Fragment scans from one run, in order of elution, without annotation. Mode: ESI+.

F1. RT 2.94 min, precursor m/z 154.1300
105.0350	82
124.0869	91
126.9962	100
152.0470	65
152.1034	63

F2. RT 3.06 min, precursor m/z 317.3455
202.9305	28
229.0299	17
248.0318	13
251.0112	19
260.9618	15
287.0315	17
289.0034	27
294.8264	18
315.1044	15
315.2265	100

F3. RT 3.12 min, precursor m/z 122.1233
104.0052	75
105.0738	73
107.0759	100
120.1013	86

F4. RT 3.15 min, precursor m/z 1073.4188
157.0809	100
158.0847	23
241.1428	6
692.8129	7
779.0262	6
787.7692	6
805.7572	8
870.2411	5
878.3124	9
884.3372	7
916.9855	10
931.8545	6
964.2606	11
980.9704	8
1014.6686	8
1023.8218	9
1043.8000	9
1069.9503	9

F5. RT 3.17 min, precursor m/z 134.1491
113.9630	51
115.9576	63
121.0845	39
132.0666	80
132.0981	100

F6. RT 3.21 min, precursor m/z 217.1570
98.0587	76
105.0677	57
117.0895	62
130.9686	83
138.9701	100
152.1452	49
154.9880	98
157.0607	98
158.0472	52
170.9650	87
174.0118	71
177.0088	46
191.0567	94
196.9326	59

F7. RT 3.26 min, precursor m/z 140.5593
113.9588	76
128.0207	100
134.9420	60

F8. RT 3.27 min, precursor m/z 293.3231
147.0388	35
157.0782	37
160.1295	100
207.9753	32
211.9856	45
242.9784	35
252.9832	72
255.0305	37
255.2688	46
273.2172	71
274.2268	52
275.2128	33
276.9054	41
277.9725	30
291.2264	52

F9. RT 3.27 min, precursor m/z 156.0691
102.0007	46
111.0088	12
129.0210	100
129.0448	49
133.0121	16
141.0300	56

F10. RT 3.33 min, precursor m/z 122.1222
102.0309	88
103.9552	100
106.0613	96
106.0777	16
111.0068	92
120.0066	86

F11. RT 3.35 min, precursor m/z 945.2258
135.0021	62
321.2404	87
579.3358	81
626.7639	60
643.2031	72
674.5687	81
722.8298	70
819.9382	60
831.9000	72
840.2879	70
865.9557	62
868.3579	79
887.3927	79
890.1390	100
912.1477	62
916.2986	68
919.1918	72
942.9288	83

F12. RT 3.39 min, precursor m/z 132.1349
99.5122	100
100.5151	52
130.1570	33

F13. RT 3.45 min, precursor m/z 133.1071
97.9898	45
106.0633	54
113.9623	100
114.9678	50
117.0421	49
118.0452	30
118.0690	43
123.1380	55

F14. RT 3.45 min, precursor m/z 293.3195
130.8616	8
133.8809	47
142.1356	52
158.9615	44
160.1369	100
161.1463	82
161.9986	64
179.0662	48
207.0323	41
217.0150	40
234.0706	41
235.0518	44
255.2370	64
259.9919	66
260.7239	26
273.2111	36
276.0980	49
277.1272	58

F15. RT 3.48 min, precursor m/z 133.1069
112.0720	100
114.9656	71
116.1077	80

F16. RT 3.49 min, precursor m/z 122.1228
120.0105	100

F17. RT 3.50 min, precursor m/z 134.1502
105.0657	47
121.0823	22
132.0661	100

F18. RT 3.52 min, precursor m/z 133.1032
98.9910	51
105.0393	56
112.9860	48
113.9645	100
114.1033	53
116.1056	31
117.1090	39
126.9649	38

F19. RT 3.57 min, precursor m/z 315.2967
135.0045	100
187.9957	74
196.9662	56
199.9823	21
224.0410	72
239.9487	72
242.9599	95
248.9006	48
257.1766	54
270.2776	56
273.1144	49
306.9186	97
313.1807	54

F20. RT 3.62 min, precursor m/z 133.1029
96.9056	45
106.0653	100
113.9657	69
114.0969	46
133.0993	77

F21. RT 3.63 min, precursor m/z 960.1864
135.0044	70
315.0019	71
385.2538	66
430.9269	79
451.9564	73
647.3475	70
663.7299	66
713.8871	71
729.2953	100
750.0029	86
762.9832	71
811.4148	98
814.7280	84
818.3439	70
845.7587	64
849.8080	75
904.2153	82
905.6637	77

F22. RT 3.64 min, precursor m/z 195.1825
108.0747	22
131.0005	22
152.9439	22
175.1502	25
193.1203	100
193.2090	5

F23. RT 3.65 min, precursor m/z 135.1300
95.0577	33
107.0697	27
114.9507	17
115.9641	20
116.0541	23
116.1013	30
117.9631	25
121.0933	27
124.0139	31
127.0680	25
133.0732	100

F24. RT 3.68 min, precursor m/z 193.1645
91.0599	57
118.9376	54
130.9983	51
131.0142	50
133.9248	47
150.0104	66
150.9581	93
154.9683	62
159.0670	53
167.9736	53
172.9716	50
173.0553	65
176.0177	56
176.9798	76
177.0010	49
191.1084	100
191.1377	56

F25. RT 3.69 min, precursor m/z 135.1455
120.0774	27
121.0824	35
121.0977	40
132.0651	31
133.0752	100
133.0994	27

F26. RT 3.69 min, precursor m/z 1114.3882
126.0251	31
154.0952	30
193.1216	25
194.0310	44
195.1333	28
196.0403	37
551.4076	37
639.8876	28
736.8212	30
846.7547	31
884.2903	32
943.9941	100
944.9837	43
947.9705	27
948.1053	31
979.1460	30
986.3438	30
1023.9880	25

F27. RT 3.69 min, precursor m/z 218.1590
160.9016	56
179.1196	100
201.9991	54

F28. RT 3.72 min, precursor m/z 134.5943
105.9508	9
107.0699	13
111.9438	14
115.9578	16
116.0478	13
116.1035	12
118.0497	12
133.0749	100

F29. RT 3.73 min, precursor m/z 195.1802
120.0230	12
131.0029	7
131.9817	14
133.0835	21
137.1305	7
140.9546	12
160.0750	16
163.0109	12
164.9881	12
173.0162	9
173.1863	6
175.9888	6
177.0024	12
179.0905	13
179.9916	12
193.1192	100

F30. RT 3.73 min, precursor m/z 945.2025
107.9673	60
234.9241	48
351.0843	54
418.9558	49
512.7487	46
596.0829	70
608.8582	51
623.2729	55
640.7390	72
648.7970	76
670.7820	51
671.9058	66
736.6598	51
772.4606	100
775.8763	46
800.8917	70
837.4713	73
859.5403	75

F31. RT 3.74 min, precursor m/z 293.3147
122.0279	47
140.1052	52
142.1192	46
159.0646	35
160.1324	100
204.8626	6
236.9748	56
245.9683	33
251.9738	65
259.0564	40
273.0587	24
273.2208	53
274.2107	46
277.2170	60
291.2302	48

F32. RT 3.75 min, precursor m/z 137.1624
93.0721	100
95.0869	51
96.0829	49
109.0970	41
115.0554	75
120.0774	52
121.0869	86
133.0697	59

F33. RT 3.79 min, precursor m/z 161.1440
116.1078	85
130.9459	79
133.0696	98
139.9798	98
145.0780	85
145.1064	72
146.0822	69
146.1175	100
147.0377	78
151.0552	47
159.0946	69

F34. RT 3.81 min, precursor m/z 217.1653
141.9223	98
157.0833	100
167.0749	76
196.9747	92
215.0850	74

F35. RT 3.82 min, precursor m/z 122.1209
102.0310	73
102.0852	46
103.0504	25
103.9553	54
104.0669	82
105.0434	78
105.0699	62
107.0740	78
110.9985	100
113.9972	29
120.0449	76
120.0840	10

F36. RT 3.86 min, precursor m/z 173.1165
93.8724	44
106.9896	67
112.9502	51
113.9845	57
116.9756	80
130.0062	79
130.9688	70
132.0000	62
151.0724	100
154.9610	67
156.1000	43
158.0013	77
162.1651	13
171.0616	51
171.1084	75

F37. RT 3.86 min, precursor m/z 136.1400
95.0831	100
97.9309	56
106.0512	48
112.9671	62
120.0775	77
121.0849	90
129.1106	38
134.0804	81

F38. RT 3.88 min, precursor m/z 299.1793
131.1031	53
134.9953	39
143.8607	51
162.0495	48
167.1006	38
183.0932	41
189.9678	44
225.0636	43
234.9667	43
235.0094	39
238.1861	50
240.0474	39
251.0083	51
257.2468	100
257.9590	58
260.9845	40
262.9521	51
279.0884	41

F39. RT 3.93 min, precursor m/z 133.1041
112.0047	94
113.9652	100
116.1056	62
116.1206	54
117.0444	94
119.9662	58
121.0211	94

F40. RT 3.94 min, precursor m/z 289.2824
119.9575	67
134.9629	72
146.1006	55
146.1174	63
160.1403	69
161.0581	55
179.0690	51
200.0104	63
208.9032	60
229.1233	73
230.1726	51
235.0947	69
246.9082	64
247.0614	49
249.0733	49
261.1290	53
263.0746	57
273.2154	100

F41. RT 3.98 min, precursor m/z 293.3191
139.1086	43
142.1381	36
143.1266	44
157.0908	44
160.1317	58
164.0591	41
173.0004	46
216.0724	50
224.9336	58
233.1082	38
233.9673	36
235.9588	32
271.0993	40
273.2193	100
274.2368	41
291.1383	36
291.2242	66
293.3185	36

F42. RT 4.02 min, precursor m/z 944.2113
107.9673	100
195.1389	73
370.1286	49
376.9232	56
441.2814	51
486.8105	60
520.1049	75
534.8090	55
587.8874	76
660.8583	58
676.7263	35
700.8022	82
717.6781	75
745.3688	42
759.8494	36
813.7583	67
840.6814	60
906.6771	62

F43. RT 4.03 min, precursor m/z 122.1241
102.0289	92
106.0634	78
107.0699	81
109.0721	76
120.0099	100

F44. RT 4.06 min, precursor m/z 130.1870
91.0048	71
102.0972	77
113.9652	100
114.0884	64

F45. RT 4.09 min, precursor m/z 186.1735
125.9826	17
127.0897	42
128.0964	27
131.9748	18
143.9595	13
143.9896	21
144.9917	16
145.1037	83
145.8674	19
146.1033	19
163.1145	100
163.9393	14
164.1158	31
167.0106	13
167.1160	16
169.0894	18
171.0979	19
181.1198	14

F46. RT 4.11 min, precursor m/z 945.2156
331.2488	60
559.0588	75
716.6973	85
759.7831	73
791.8012	56
796.4885	60
809.9595	84
832.9857	67
848.9041	64
851.7644	76
862.2836	69
866.8994	96
878.3367	62
899.6270	100
899.8657	55
902.8703	55
914.5477	95
942.5204	84

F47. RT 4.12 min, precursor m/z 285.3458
111.0760	100
158.9316	96
177.1547	67
187.1674	27
188.1158	14
193.9871	59
209.9456	88
249.1802	61
268.1526	67
282.0746	80
283.1282	59

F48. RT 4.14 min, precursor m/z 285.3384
98.9693	65
112.9903	56
132.9664	44
140.9617	42
167.1444	81
195.1750	58
215.2019	42
225.1385	40
225.2178	63
243.2238	35
260.9846	100
265.2414	40
266.2533	69
266.7243	72
267.1859	45
283.1115	44
283.1797	63
283.2726	65

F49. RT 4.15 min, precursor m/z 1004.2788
133.9916	34
174.1959	26
221.1440	35
265.0373	30
315.0023	26
450.9509	36
555.7475	25
564.9976	41
607.7344	24
653.4068	36
783.4929	32
813.0547	28
878.1309	38
879.2868	25
903.4449	26
943.9895	100
944.3054	31
989.8468	28

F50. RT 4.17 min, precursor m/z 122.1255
103.9512	62
106.0626	83
107.0760	62
112.0174	100

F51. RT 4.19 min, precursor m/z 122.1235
96.0809	71
97.9899	85
101.0105	87
102.0330	95
103.8883	42
103.9532	81
107.0711	100
120.0535	76

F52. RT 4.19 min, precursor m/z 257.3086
126.1369	65
171.9657	100
192.9922	12
196.9748	60
241.0165	63
241.0721	23
255.1261	60

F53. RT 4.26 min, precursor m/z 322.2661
108.0542	30
114.9509	23
136.0739	30
144.0804	30
145.0912	28
160.1082	100
160.8613	17
171.0902	29
177.1600	24
228.8857	30
246.7428	39
252.0876	22
253.9136	35
254.9323	35
277.0316	24
285.2783	20
290.9247	32
305.9611	30

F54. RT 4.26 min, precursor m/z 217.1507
133.5866	98
194.0204	100
215.0939	66

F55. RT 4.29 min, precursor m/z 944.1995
134.9977	69
670.6998	58
718.0142	51
752.9331	60
754.9326	87
773.7665	84
800.9821	96
805.2843	64
805.3972	60
807.0638	65
807.5386	65
851.8466	55
853.8860	78
861.9807	56
885.8244	53
895.8543	96
897.3914	100
918.7833	73

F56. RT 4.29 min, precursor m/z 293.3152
102.0189	83
133.0628	78
142.1216	69
143.1196	31
161.0583	74
164.0643	60
173.0110	88
209.9428	55
233.0555	74
249.1050	71
271.0341	100
273.2153	50
283.1183	50
291.1523	69
291.2201	57

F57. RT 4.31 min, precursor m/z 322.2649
106.9793	39
133.0422	39
136.0755	45
137.0770	36
145.0828	69
146.0959	42
150.0910	43
160.1100	100
161.1127	35
163.0871	61
171.0928	52
173.1157	35
188.1187	41
188.1405	39
231.0218	53
239.0129	37
247.1243	40
261.1389	45

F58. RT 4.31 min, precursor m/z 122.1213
106.0676	100
107.0761	91

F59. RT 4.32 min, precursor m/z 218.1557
158.9567	100
176.9562	67
195.0139	29
201.1236	90
205.1589	76
216.1779	59

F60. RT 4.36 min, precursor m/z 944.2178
129.9939	54
154.0980	68
315.0027	79
517.8348	71
537.8554	82
593.3133	54
612.8372	75
665.1830	71
759.8449	82
778.2900	71
805.5166	61
853.8461	68
871.1534	100
888.2963	57
900.8226	55
910.8408	88
922.7931	89
926.3140	84

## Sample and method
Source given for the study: Homo sapiens
Mass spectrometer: maXis
Preparation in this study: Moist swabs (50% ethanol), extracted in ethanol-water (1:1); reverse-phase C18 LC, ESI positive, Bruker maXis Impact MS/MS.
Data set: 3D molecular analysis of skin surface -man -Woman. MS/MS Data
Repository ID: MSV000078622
